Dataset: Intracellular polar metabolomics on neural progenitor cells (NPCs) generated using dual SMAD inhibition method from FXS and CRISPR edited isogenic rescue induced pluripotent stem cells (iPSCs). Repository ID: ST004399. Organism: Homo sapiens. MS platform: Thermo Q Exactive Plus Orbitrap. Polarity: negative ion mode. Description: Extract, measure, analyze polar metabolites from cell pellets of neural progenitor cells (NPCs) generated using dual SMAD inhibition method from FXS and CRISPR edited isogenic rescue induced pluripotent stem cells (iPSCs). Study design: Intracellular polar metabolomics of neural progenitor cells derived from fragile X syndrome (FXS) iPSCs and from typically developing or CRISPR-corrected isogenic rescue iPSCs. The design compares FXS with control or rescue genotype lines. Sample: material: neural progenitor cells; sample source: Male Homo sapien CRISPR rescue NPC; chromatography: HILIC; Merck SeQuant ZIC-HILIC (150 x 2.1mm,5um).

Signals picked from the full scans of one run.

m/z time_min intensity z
314.888 12.18 1.6e5 -
94.976 12.18 1.2e5 -
255.913 12.18 1.1e5 -
134.041 12.18 7.8e4 -
158.071 12.18 7.8e4 -
434.814 12.19 2.0e5 -
332.899 12.19 8.0e4 -
297.153 12.20 1.8e5 -
485.199 12.20 9.9e4 1
390.869 12.23 5.0e5 1
311.169 12.23 4.9e5 1
170.996 12.23 3.2e5 -
313.891 12.23 3.2e5 -
253.924 12.23 3.0e5 -
348.912 12.23 2.4e5 1
176.943 12.23 1.9e5 -
339.200 12.23 1.9e5 1
139.006 12.23 1.6e5 -
538.099 12.23 1.2e5 1
226.942 12.23 1.2e5 -
426.890 12.23 1.2e5 -
486.856 12.23 8.8e4 1
468.846 12.23 8.6e4 1
256.910 12.23 8.3e4 -
232.925 12.23 8.1e4 -
191.032 12.23 7.9e4 -
294.881 12.23 6.0e5 -
325.184 12.23 4.5e5 1
372.858 12.23 4.0e5 1
406.903 12.23 2.4e5 1
175.946 12.25 2.9e5 -
176.950 12.25 8.6e4 -
88.987 12.25 8.5e4 -
192.087 12.28 1.2e5 -
156.935 12.28 8.5e4 -
174.987 12.30 2.2e5 -
172.051 12.33 8.5e4 -
106.980 12.33 8.2e4 -
80.964 12.35 5.6e5 -
191.011 12.35 2.1e5 -
94.003 12.35 1.3e5 -
473.039 12.35 1.0e5 1
158.035 12.35 9.6e4 -
203.093 12.35 8.5e4 -
204.088 12.35 8.5e4 -
132.019 12.35 8.1e4 -
177.041 12.35 7.5e4 -
459.996 12.35 2.3e5 -
250.003 12.35 8.2e4 -
178.062 12.37 1.4e5 -
506.055 12.38 9.3e4 1
247.010 12.40 8.6e4 -
418.040 12.42 2.6e5 -
94.976 12.42 9.5e4 -
103.002 12.42 7.9e4 -
203.056 12.42 7.9e4 -
152.071 12.45 8.3e4 -
302.066 12.47 2.6e5 -
440.022 12.47 1.4e5 -
94.976 12.47 1.1e5 -
80.016 12.49 2.3e5 -
75.513 12.49 1.3e5 -
258.062 12.49 9.6e4 1
198.040 12.49 9.5e4 -
261.025 12.49 8.0e4 -
649.119 12.50 5.2e5 1
196.061 12.52 7.4e5 1
172.061 12.52 7.3e5 -
128.526 12.52 4.2e5 -
137.532 12.52 1.7e5 -
209.009 12.52 1.3e5 -
165.018 12.52 1.1e5 -
107.521 12.52 9.6e4 -
663.116 12.52 4.3e5 -
320.031 12.52 1.2e5 -
418.029 12.52 1.0e5 -
146.045 12.54 8.4e5 -
342.044 12.54 4.0e5 1
424.037 12.54 2.5e5 1
642.136 12.54 2.4e5 -
319.882 12.54 1.2e5 -
154.050 12.54 9.7e4 -
380.029 12.56 5.1e5 -
153.066 12.56 2.9e5 -
328.048 12.56 1.1e5 -
211.073 12.56 9.7e4 -
320.099 12.56 9.1e4 -
302.024 12.56 7.5e4 -
648.122 12.57 1.3e5 -
664.119 12.57 9.4e4 1
240.061 12.57 8.6e4 -
135.030 12.59 2.1e5 -
116.024 12.59 1.9e5 -
94.003 12.59 1.7e5 -
200.094 12.59 1.2e5 -
176.082 12.59 1.1e5 -
162.078 12.59 1.1e5 -
142.040 12.59 1.0e5 -
132.019 12.59 1.0e5 -
135.066 12.59 9.9e4 -
